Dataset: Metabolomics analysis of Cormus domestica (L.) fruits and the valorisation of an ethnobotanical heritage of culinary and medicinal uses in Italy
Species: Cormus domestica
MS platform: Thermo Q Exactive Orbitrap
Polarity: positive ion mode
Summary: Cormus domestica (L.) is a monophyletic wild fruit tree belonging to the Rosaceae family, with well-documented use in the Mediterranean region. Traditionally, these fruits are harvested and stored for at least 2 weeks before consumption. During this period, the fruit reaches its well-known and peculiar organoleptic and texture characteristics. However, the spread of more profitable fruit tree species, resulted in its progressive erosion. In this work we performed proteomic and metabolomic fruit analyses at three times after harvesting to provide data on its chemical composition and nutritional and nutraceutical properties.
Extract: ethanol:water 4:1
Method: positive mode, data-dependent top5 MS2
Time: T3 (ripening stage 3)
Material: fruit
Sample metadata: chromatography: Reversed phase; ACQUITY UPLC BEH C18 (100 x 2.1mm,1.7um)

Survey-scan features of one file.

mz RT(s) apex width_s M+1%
217.068 687 1.0e6 132 -
465.334 689 2.7e6 2 -
444.404 689 2.3e6 2 -
472.436 689 1.7e6 2 -
421.328 689 4.7e5 4 -
352.357 690 2.3e6 2 -
149.023 691 1.7e6 10 -
447.344 692 3.3e6 6 29
469.328 692 3.1e6 4 32
162.991 692 1.0e6 13 -
204.056 694 5.6e6 190 -
394.346 694 3.5e6 2 -
465.334 694 1.5e6 3 -
203.042 694 6.2e5 96 -
441.334 695 2.2e6 2 -
116.990 695 5.2e5 30 -
141.958 699 9.2e5 8 -
149.018 701 6.9e5 21 -
206.071 702 1.2e6 155 -
149.023 703 1.7e6 13 -
469.328 703 1.5e6 6 -
610.184 704 5.2e6 2 55
271.040 704 4.8e5 126 -
659.522 706 6.6e5 6 -
201.073 706 5.1e5 123 -
691.548 707 5.7e5 6 -
141.958 708 9.2e5 15 -
362.241 710 4.8e5 25 -
242.284 711 1.5e6 141 -
657.506 711 1.2e6 5 55
149.007 711 9.0e5 22 -
172.988 711 7.5e5 63 -
261.131 712 1.3e6 150 -
135.003 712 7.3e5 144 -
405.261 712 4.8e5 15 -
149.006 713 9.1e5 29 -
116.990 714 5.3e5 59 -
684.202 717 1.8e6 3 -
145.049 717 1.6e6 10 -
917.699 718 3.3e6 10 65
